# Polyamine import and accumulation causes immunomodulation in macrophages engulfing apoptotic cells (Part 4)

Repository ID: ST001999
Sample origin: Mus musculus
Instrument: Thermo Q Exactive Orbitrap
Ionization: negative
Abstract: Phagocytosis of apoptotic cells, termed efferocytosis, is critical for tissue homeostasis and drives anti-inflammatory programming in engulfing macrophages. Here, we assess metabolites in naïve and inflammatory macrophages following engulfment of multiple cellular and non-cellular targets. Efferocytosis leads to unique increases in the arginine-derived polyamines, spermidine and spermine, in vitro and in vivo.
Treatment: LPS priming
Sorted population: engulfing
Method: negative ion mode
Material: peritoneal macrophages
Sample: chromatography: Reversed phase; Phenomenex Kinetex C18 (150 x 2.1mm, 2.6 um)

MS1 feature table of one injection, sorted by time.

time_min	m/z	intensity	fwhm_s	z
1.37	116.923	1.9e4	9	-
1.37	145.050	1.3e4	12	-
1.37	119.060	6.4e3	4	-
1.38	89.994	1.1e4	41	-
1.39	127.005	1.0e4	8	-
1.40	156.894	3.9e4	40	-
1.40	178.902	2.1e4	31	-
1.40	122.966	1.5e4	28	-
1.40	124.982	9.9e3	36	-
1.40	145.024	6.8e3	3	-
1.40	244.970	6.5e3	3	-
1.40	248.939	6.5e3	6	-
1.40	296.951	6.3e3	8	-
1.40	161.893	2.7e4	42	-
1.40	138.018	1.5e4	6	-
1.40	189.077	6.1e3	3	-
1.41	138.909	1.3e4	38	-
1.41	76.011	7.5e3	21	-
1.42	287.088	1.2e4	11	-
1.42	158.938	1.0e4	29	-
1.42	115.002	5.9e3	4	-
1.43	156.954	1.2e4	31	-
1.43	118.941	1.1e4	32	-
1.43	191.056	7.4e3	6	-
1.43	130.094	7.3e3	20	-
1.43	178.962	6.6e3	5	-
1.43	86.006	6.6e3	8	-
1.43	294.903	6.5e3	7	-
1.43	227.201	6.3e3	3	-
1.44	156.920	3.6e4	37	-
1.44	241.082	1.4e4	8	-
1.44	138.018	1.4e4	2	-
1.44	96.976	1.0e4	27	-
1.44	126.996	7.9e3	10	-
1.44	102.063	7.5e3	9	-
1.44	196.868	7.3e3	24	-
1.44	144.055	7.2e3	11	-
1.44	186.953	6.7e3	7	-
1.44	198.965	5.3e3	4	-
1.45	145.050	1.4e4	16	-
1.45	156.964	6.4e3	7	-
1.46	134.972	7.0e4	36	-
1.47	83.022	2.7e4	3	-
1.47	138.018	1.6e4	4	-
1.47	76.968	1.3e4	38	-
1.47	90.970	8.3e3	13	-
1.47	144.110	5.9e3	4	-
1.47	184.967	7.2e3	6	-
1.47	117.986	6.0e3	4	-
1.47	149.034	5.8e3	9	-
1.49	141.021	8.4e3	2	-
1.51	102.026	6.8e3	15	-
1.51	115.002	6.2e3	8	-
1.52	138.018	1.6e4	4	-
1.52	114.037	1.3e4	42	-
1.52	197.962	6.6e3	7	-
1.52	173.117	5.5e3	3	-
1.52	194.056	5.4e3	6	-
1.53	194.905	4.4e4	24	-
1.53	172.957	2.1e4	41	-
1.53	131.033	1.6e4	49	-
1.53	151.039	7.3e3	4	-
1.53	134.023	5.8e3	3	-
1.53	222.936	5.7e3	3	-
1.54	119.945	1.1e4	35	-
1.54	112.026	8.5e3	32	-
1.54	98.965	6.9e3	15	-
1.54	169.011	5.9e3	9	-
1.55	132.899	1.5e4	14	-
1.56	195.905	7.4e3	19	-
1.57	135.893	3.0e4	15	-
1.57	150.888	8.2e3	11	-
1.57	167.045	6.7e3	6	-
1.58	136.890	9.7e4	13	-
1.58	132.922	2.5e4	43	-
1.58	137.890	1.1e4	10	-
1.58	117.986	6.8e3	2	-
1.58	117.044	5.4e3	4	-
1.58	100.932	8.1e3	9	-
1.58	102.029	6.7e3	8	-
1.59	90.018	4.7e4	47	-
1.59	186.953	7.2e3	9	-
1.59	216.853	6.4e3	12	-
1.60	138.018	1.7e4	4	-
1.60	132.029	1.5e4	48	-
1.60	166.956	6.3e3	3	-
1.60	85.984	6.2e3	11	-
1.60	109.022	6.0e3	6	-
1.60	157.024	5.7e3	7	-
1.61	146.964	2.6e4	18	-
1.61	132.980	1.3e4	17	-
1.61	228.964	1.3e4	23	-
1.61	137.045	7.4e3	6	-
1.61	227.201	6.9e3	11	-
1.61	83.995	5.7e3	10	-
1.61	118.028	5.7e3	8	-
1.62	160.976	6.0e4	19	-
1.62	174.991	2.5e4	22	-
1.62	145.024	7.5e3	9	-
1.62	150.997	7.0e3	4	-
1.62	115.022	6.9e3	21	-
1.62	135.969	6.8e3	11	-
1.62	149.034	6.6e3	2	-
1.62	112.022	6.2e3	4	-
1.62	134.023	6.1e3	7	-
1.62	86.006	6.0e3	9	-
1.62	116.985	5.8e3	7	-
1.62	180.040	5.7e3	12	-
1.62	173.117	5.5e3	4	-
1.62	72.992	1.3e5	51	-
1.62	214.948	2.0e4	12	-
1.62	116.931	1.7e4	22	-
1.63	118.965	3.8e4	18	-
1.63	137.045	7.9e3	3	-
1.63	190.964	6.9e3	11	-
1.63	132.019	6.3e3	2	-
1.63	88.998	5.7e3	8	-
1.64	117.029	1.8e4	53	-
1.64	99.924	1.8e4	44	-
1.64	219.175	9.3e3	27	-
1.64	190.928	8.8e3	16	-
1.64	131.000	6.4e3	10	-
1.65	101.979	9.7e3	31	-
1.65	155.943	6.3e3	6	-
1.66	235.973	1.7e4	14	-
1.66	144.998	7.5e3	10	-
1.66	184.076	6.2e3	7	-
1.66	146.960	1.0e5	14	-
1.66	116.923	1.7e4	4	-
1.66	130.982	1.3e4	9	-
1.66	163.951	8.4e3	13	-
1.66	154.989	7.2e3	15	-
1.66	132.966	6.3e3	2	-
1.67	73.039	2.7e4	50	-
1.67	106.013	1.8e4	48	-
1.67	197.962	1.1e4	6	-
1.67	118.013	1.1e4	39	-
1.67	142.061	6.5e3	6	-
1.68	85.998	1.5e4	46	-
1.68	164.926	1.2e4	13	-
1.68	160.938	9.8e3	9	-
1.68	90.026	7.0e3	18	-
1.69	76.986	1.3e5	39	-
1.69	282.935	1.6e4	5	-
1.69	103.017	1.0e4	20	-
1.69	109.998	9.4e3	22	-
1.69	101.974	8.0e3	23	-
1.69	256.959	3.8e4	8	-
1.69	187.991	3.7e4	3	-
1.69	129.974	2.1e4	7	-
1.69	324.946	1.5e4	4	-
1.69	284.990	1.5e4	4	-
1.69	220.959	1.4e4	11	-
1.69	127.005	1.4e4	10	-
1.69	203.990	1.1e4	8	-
1.69	218.006	1.1e4	5	-
1.69	254.926	1.0e4	4	-
1.69	310.931	9.9e3	4	-
1.70	220.965	9.9e4	5	-
1.70	288.953	9.0e4	4	-
1.70	330.963	6.5e4	5	-
1.70	276.991	5.7e4	5	-
1.70	223.019	4.9e4	5	-
1.70	302.968	3.4e4	3	-
1.70	118.991	3.4e4	2	-
1.70	356.940	3.1e4	4	-
1.70	354.924	3.1e4	3	-
1.70	384.935	3.0e4	5	-
1.70	264.934	2.6e4	5	-
1.70	145.086	2.4e4	13	-
1.70	398.950	2.0e4	4	-
1.70	422.912	1.7e4	2	-
1.70	165.018	1.3e4	2	-
1.70	278.924	1.2e4	3	-
1.70	236.939	1.2e4	3	-
1.70	155.990	1.0e4	3	-
1.70	302.911	1.0e4	2	-
1.70	338.962	9.3e3	4	-
1.70	117.033	8.8e3	32	-
1.70	210.936	8.5e3	3	-
1.71	150.998	1.5e5	1	-
1.71	85.028	1.3e5	3	-
1.71	316.947	1.0e5	5	-
1.71	156.990	6.2e4	8	-
1.71	215.128	5.1e4	2	-
1.71	183.102	3.5e4	3	-
1.71	291.007	2.6e4	4	-
1.71	129.004	2.3e4	12	-
1.71	332.922	2.0e4	4	-
1.71	278.950	1.4e4	3	-
1.71	80.964	1.3e4	48	-
1.71	199.097	1.3e4	2	-
1.71	306.919	1.2e4	3	-
1.71	194.988	1.8e5	6	-
1.71	229.018	1.6e5	4	-
1.71	143.070	1.3e5	20	-
1.71	159.101	9.3e4	2	-
1.71	128.003	8.3e4	11	-
1.71	238.989	5.8e4	4	-
1.71	185.082	2.3e4	11	-
